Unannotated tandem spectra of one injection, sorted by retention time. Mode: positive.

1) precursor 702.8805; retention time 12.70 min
m/z:158.990, abundance:115; m/z:226.990, abundance:999; m/z:227.991, abundance:72; m/z:294.991, abundance:79; m/z:362.988, abundance:264; m/z:363.991, abundance:47; m/z:430.987, abundance:59; m/z:431.984, abundance:26; m/z:566.986, abundance:23

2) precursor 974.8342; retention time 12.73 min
m/z:159.015, abundance:269; m/z:227.028, abundance:707; m/z:363.054, abundance:337; m/z:431.063, abundance:999; m/z:499.073, abundance:871; m/z:567.087, abundance:793; m/z:635.100, abundance:250; m/z:703.110, abundance:485; m/z:771.105, abundance:169; m/z:771.184, abundance:172

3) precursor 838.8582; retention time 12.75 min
m/z:159.015, abundance:113; m/z:227.028, abundance:527; m/z:295.040, abundance:205; m/z:363.050, abundance:501; m/z:364.048, abundance:49; m/z:431.061, abundance:999; m/z:499.070, abundance:180; m/z:567.094, abundance:156; m/z:635.094, abundance:89; m/z:771.137, abundance:69

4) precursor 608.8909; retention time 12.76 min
m/z:201.019, abundance:999; m/z:203.026, abundance:199; m/z:227.028, abundance:641; m/z:266.053, abundance:559; m/z:337.043, abundance:528; m/z:363.045, abundance:296; m/z:379.023, abundance:241; m/z:405.064, abundance:397; m/z:515.040, abundance:186; m/z:606.715, abundance:241

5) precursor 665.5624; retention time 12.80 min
m/z:159.017, abundance:234; m/z:216.991, abundance:139; m/z:227.028, abundance:999; m/z:257.048, abundance:139; m/z:295.039, abundance:183; m/z:363.050, abundance:359; m/z:431.066, abundance:276; m/z:499.057, abundance:181; m/z:503.293, abundance:130; m/z:650.871, abundance:139

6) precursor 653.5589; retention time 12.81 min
m/z:174.995, abundance:388; m/z:216.994, abundance:191; m/z:227.027, abundance:999; m/z:243.004, abundance:334; m/z:337.034, abundance:181; m/z:343.330, abundance:188; m/z:385.307, abundance:191; m/z:402.081, abundance:194; m/z:405.048, abundance:290; m/z:651.751, abundance:188

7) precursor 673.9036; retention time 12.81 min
m/z:161.027, abundance:219; m/z:201.019, abundance:261; m/z:227.027, abundance:670; m/z:266.051, abundance:999; m/z:301.308, abundance:268; m/z:337.040, abundance:222; m/z:337.103, abundance:216; m/z:437.330, abundance:206; m/z:670.838, abundance:609; m/z:671.844, abundance:348

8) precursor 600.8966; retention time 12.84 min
m/z:159.019, abundance:389; m/z:227.028, abundance:999; m/z:228.031, abundance:111; m/z:230.077, abundance:104; m/z:295.038, abundance:152; m/z:363.051, abundance:587; m/z:431.060, abundance:585; m/z:432.051, abundance:122; m/z:499.071, abundance:120; m/z:557.477, abundance:109

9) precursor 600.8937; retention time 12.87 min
m/z:159.017, abundance:142; m/z:201.014, abundance:114; m/z:227.023, abundance:999; m/z:298.113, abundance:80; m/z:363.043, abundance:475; m/z:431.054, abundance:276; m/z:432.053, abundance:123; m/z:499.065, abundance:118; m/z:567.073, abundance:187; m/z:597.675, abundance:80

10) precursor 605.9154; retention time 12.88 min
m/z:159.013, abundance:379; m/z:201.015, abundance:999; m/z:202.116, abundance:196; m/z:216.988, abundance:219; m/z:227.025, abundance:340; m/z:230.133, abundance:202; m/z:265.008, abundance:183; m/z:266.048, abundance:444; m/z:337.038, abundance:444; m/z:407.046, abundance:193

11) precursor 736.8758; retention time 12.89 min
m/z:227.019, abundance:999; m/z:295.026, abundance:140; m/z:363.036, abundance:412; m/z:431.047, abundance:405; m/z:499.054, abundance:373; m/z:567.062, abundance:236; m/z:635.071, abundance:179; m/z:667.724, abundance:134; m/z:670.820, abundance:176; m/z:703.097, abundance:211

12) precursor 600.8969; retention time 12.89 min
m/z:159.013, abundance:127; m/z:169.154, abundance:126; m/z:227.019, abundance:999; m/z:295.026, abundance:168; m/z:363.036, abundance:299; m/z:431.044, abundance:618; m/z:432.049, abundance:151; m/z:439.992, abundance:91; m/z:499.058, abundance:197; m/z:567.071, abundance:105

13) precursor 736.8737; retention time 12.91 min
m/z:159.006, abundance:285; m/z:227.015, abundance:937; m/z:295.020, abundance:211; m/z:363.029, abundance:533; m/z:431.037, abundance:999; m/z:499.050, abundance:239; m/z:567.063, abundance:223; m/z:667.711, abundance:217; m/z:670.799, abundance:215; m/z:703.074, abundance:288

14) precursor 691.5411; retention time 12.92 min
m/z:159.011, abundance:324; m/z:216.982, abundance:250; m/z:227.014, abundance:999; m/z:227.057, abundance:227; m/z:266.039, abundance:246; m/z:295.023, abundance:250; m/z:337.020, abundance:263; m/z:351.334, abundance:286; m/z:431.034, abundance:204; m/z:673.758, abundance:217

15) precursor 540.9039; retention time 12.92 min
m/z:121.141, abundance:202; m/z:130.022, abundance:433; m/z:133.023, abundance:214; m/z:157.137, abundance:220; m/z:159.006, abundance:313; m/z:201.009, abundance:999; m/z:227.017, abundance:238; m/z:266.037, abundance:217; m/z:538.667, abundance:211; m/z:538.745, abundance:304

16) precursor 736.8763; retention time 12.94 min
m/z:159.007, abundance:309; m/z:227.010, abundance:999; m/z:363.025, abundance:555; m/z:365.044, abundance:150; m/z:431.031, abundance:425; m/z:499.033, abundance:211; m/z:635.038, abundance:190; m/z:665.735, abundance:199; m/z:667.703, abundance:169; m/z:703.055, abundance:134

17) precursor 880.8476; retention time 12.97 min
m/z:209.168, abundance:171; m/z:227.006, abundance:999; m/z:271.067, abundance:213; m/z:363.016, abundance:287; m/z:473.011, abundance:301; m/z:499.037, abundance:189; m/z:541.037, abundance:307; m/z:567.024, abundance:213; m/z:609.028, abundance:594; m/z:745.043, abundance:346

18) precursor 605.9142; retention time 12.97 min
m/z:130.021, abundance:316; m/z:159.002, abundance:339; m/z:198.025, abundance:330; m/z:201.002, abundance:999; m/z:226.839, abundance:194; m/z:227.005, abundance:211; m/z:242.987, abundance:182; m/z:266.026, abundance:319; m/z:337.005, abundance:344; m/z:379.341, abundance:199

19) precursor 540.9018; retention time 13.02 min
m/z:105.092, abundance:215; m/z:143.968, abundance:147; m/z:158.998, abundance:245; m/z:160.111, abundance:138; m/z:200.994, abundance:999; m/z:244.986, abundance:136; m/z:266.010, abundance:270; m/z:270.055, abundance:184; m/z:367.293, abundance:134; m/z:446.146, abundance:142

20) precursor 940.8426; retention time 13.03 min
m/z:158.994, abundance:251; m/z:226.992, abundance:999; m/z:294.999, abundance:193; m/z:362.994, abundance:294; m/z:430.995, abundance:409; m/z:499.003, abundance:195; m/z:634.986, abundance:180; m/z:771.007, abundance:239; m/z:807.738, abundance:123; m/z:838.982, abundance:156

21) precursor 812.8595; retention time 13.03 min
m/z:150.156, abundance:999; m/z:173.115, abundance:324; m/z:226.994, abundance:540; m/z:362.992, abundance:492; m/z:431.006, abundance:273; m/z:431.991, abundance:249; m/z:472.996, abundance:321; m/z:475.030, abundance:240; m/z:540.998, abundance:411; m/z:608.999, abundance:465

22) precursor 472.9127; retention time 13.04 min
m/z:130.012, abundance:183; m/z:135.042, abundance:234; m/z:158.997, abundance:191; m/z:200.986, abundance:999; m/z:201.015, abundance:196; m/z:209.026, abundance:204; m/z:226.992, abundance:302; m/z:266.003, abundance:217; m/z:310.997, abundance:255; m/z:349.212, abundance:255

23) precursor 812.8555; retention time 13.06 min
m/z:150.169, abundance:999; m/z:227.009, abundance:754; m/z:363.020, abundance:318; m/z:431.028, abundance:490; m/z:473.030, abundance:261; m/z:474.030, abundance:331; m/z:516.034, abundance:291; m/z:541.039, abundance:387; m/z:651.045, abundance:271; m/z:677.065, abundance:284

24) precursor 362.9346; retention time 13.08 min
m/z:91.018, abundance:205; m/z:148.176, abundance:210; m/z:159.036, abundance:999; m/z:160.037, abundance:116; m/z:226.143, abundance:75; m/z:227.054, abundance:414; m/z:230.164, abundance:236; m/z:232.159, abundance:104; m/z:233.163, abundance:74; m/z:240.158, abundance:113

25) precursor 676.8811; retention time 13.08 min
m/z:201.042, abundance:539; m/z:227.055, abundance:679; m/z:243.035, abundance:192; m/z:337.080, abundance:583; m/z:363.092, abundance:369; m/z:402.130, abundance:215; m/z:405.103, abundance:999; m/z:473.117, abundance:358; m/z:474.113, abundance:224; m/z:541.147, abundance:247

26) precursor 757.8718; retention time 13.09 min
m/z:159.033, abundance:264; m/z:227.056, abundance:999; m/z:337.085, abundance:196; m/z:363.085, abundance:268; m/z:421.071, abundance:311; m/z:431.104, abundance:341; m/z:473.124, abundance:183; m/z:674.195, abundance:217; m/z:703.190, abundance:198; m/z:755.884, abundance:185

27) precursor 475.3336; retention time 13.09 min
m/z:106.998, abundance:559; m/z:159.036, abundance:999; m/z:175.019, abundance:612; m/z:201.043, abundance:966; m/z:227.048, abundance:526; m/z:263.024, abundance:516; m/z:267.251, abundance:494; m/z:313.067, abundance:537; m/z:429.500, abundance:494; m/z:456.534, abundance:623

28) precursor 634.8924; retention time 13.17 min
m/z:159.007, abundance:205; m/z:227.013, abundance:999; m/z:228.017, abundance:43; m/z:295.019, abundance:38; m/z:363.027, abundance:115; m/z:431.034, abundance:51

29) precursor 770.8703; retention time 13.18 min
m/z:159.006, abundance:98; m/z:227.013, abundance:999; m/z:228.016, abundance:52; m/z:295.019, abundance:98; m/z:363.027, abundance:578; m/z:364.028, abundance:85; m/z:431.033, abundance:576; m/z:499.041, abundance:142; m/z:567.047, abundance:64; m/z:703.063, abundance:44

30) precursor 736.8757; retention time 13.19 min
m/z:226.949, abundance:999; m/z:294.935, abundance:131; m/z:362.924, abundance:598; m/z:430.913, abundance:573; m/z:431.915, abundance:136; m/z:498.900, abundance:398; m/z:499.901, abundance:132; m/z:566.891, abundance:290; m/z:634.877, abundance:312; m/z:702.864, abundance:269

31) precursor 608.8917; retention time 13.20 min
m/z:158.963, abundance:202; m/z:174.941, abundance:50; m/z:200.950, abundance:999; m/z:226.949, abundance:588; m/z:240.907, abundance:52; m/z:242.921, abundance:72; m/z:268.937, abundance:101; m/z:310.933, abundance:55; m/z:336.927, abundance:171; m/z:430.908, abundance:117

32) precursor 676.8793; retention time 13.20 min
m/z:158.964, abundance:214; m/z:226.948, abundance:693; m/z:242.920, abundance:260; m/z:336.924, abundance:726; m/z:362.919, abundance:310; m/z:404.914, abundance:999; m/z:430.914, abundance:223; m/z:442.868, abundance:192; m/z:472.901, abundance:625; m/z:540.888, abundance:227

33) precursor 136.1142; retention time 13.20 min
m/z:91.054, abundance:276; m/z:95.082, abundance:129; m/z:104.050, abundance:173; m/z:105.057, abundance:141; m/z:106.066, abundance:264; m/z:118.061, abundance:162; m/z:120.079, abundance:611; m/z:121.088, abundance:999; m/z:134.100, abundance:144

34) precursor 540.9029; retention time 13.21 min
m/z:158.961, abundance:161; m/z:174.938, abundance:143; m/z:200.951, abundance:999; m/z:201.952, abundance:122; m/z:226.950, abundance:359; m/z:242.922, abundance:119; m/z:294.944, abundance:72; m/z:310.927, abundance:87; m/z:378.922, abundance:74; m/z:423.228, abundance:73

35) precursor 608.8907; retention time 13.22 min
m/z:158.980, abundance:60; m/z:200.972, abundance:999; m/z:201.981, abundance:109; m/z:226.975, abundance:279; m/z:227.979, abundance:148; m/z:242.947, abundance:72; m/z:249.187, abundance:48; m/z:336.964, abundance:142; m/z:362.969, abundance:72; m/z:430.964, abundance:58

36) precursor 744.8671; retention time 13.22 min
m/z:158.979, abundance:343; m/z:174.962, abundance:188; m/z:200.973, abundance:291; m/z:226.977, abundance:999; m/z:288.948, abundance:237; m/z:294.971, abundance:170; m/z:336.959, abundance:893; m/z:362.965, abundance:168; m/z:404.958, abundance:317; m/z:430.960, abundance:222

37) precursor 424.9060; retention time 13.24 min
m/z:90.985, abundance:299; m/z:158.976, abundance:114; m/z:170.948, abundance:89; m/z:194.950, abundance:131; m/z:220.957, abundance:999; m/z:226.975, abundance:93; m/z:238.976, abundance:114; m/z:288.955, abundance:192; m/z:385.273, abundance:99; m/z:394.911, abundance:112

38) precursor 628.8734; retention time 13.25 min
m/z:158.978, abundance:114; m/z:220.954, abundance:133; m/z:226.975, abundance:345; m/z:242.947, abundance:80; m/z:288.952, abundance:999; m/z:362.972, abundance:91; m/z:404.969, abundance:65; m/z:418.924, abundance:74; m/z:424.946, abundance:108; m/z:617.910, abundance:61

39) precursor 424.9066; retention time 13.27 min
m/z:188.935, abundance:139; m/z:220.933, abundance:999; m/z:226.891, abundance:115; m/z:232.927, abundance:135; m/z:236.910, abundance:111; m/z:250.941, abundance:113; m/z:282.900, abundance:127; m/z:288.920, abundance:243; m/z:338.072, abundance:111; m/z:381.883, abundance:115

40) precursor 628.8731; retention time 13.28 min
m/z:106.952, abundance:85; m/z:158.962, abundance:173; m/z:220.931, abundance:310; m/z:220.958, abundance:85; m/z:226.949, abundance:164; m/z:288.922, abundance:999; m/z:290.920, abundance:91; m/z:304.894, abundance:78; m/z:362.942, abundance:148; m/z:392.870, abundance:85

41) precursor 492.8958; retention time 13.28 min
m/z:158.960, abundance:161; m/z:201.966, abundance:96; m/z:220.933, abundance:999; m/z:226.946, abundance:144; m/z:232.931, abundance:135; m/z:288.920, abundance:465; m/z:289.926, abundance:96; m/z:335.807, abundance:99; m/z:376.863, abundance:157; m/z:420.900, abundance:128

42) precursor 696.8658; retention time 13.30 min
m/z:220.932, abundance:382; m/z:247.940, abundance:212; m/z:282.905, abundance:191; m/z:288.921, abundance:999; m/z:289.919, abundance:250; m/z:350.893, abundance:170; m/z:378.918, abundance:170; m/z:424.896, abundance:248; m/z:448.836, abundance:191; m/z:611.311, abundance:179

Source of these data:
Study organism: Scleractinia
MS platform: maXis
Preparation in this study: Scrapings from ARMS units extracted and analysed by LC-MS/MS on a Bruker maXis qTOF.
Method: maXis qTOF LC-MS
Setting: coral reef with pH gradient, Papua New Guinea
Material: ARMS unit scrapings
Study: Papua New Guinea pH gradient ARMS
Tags: marine, coral, ARMS
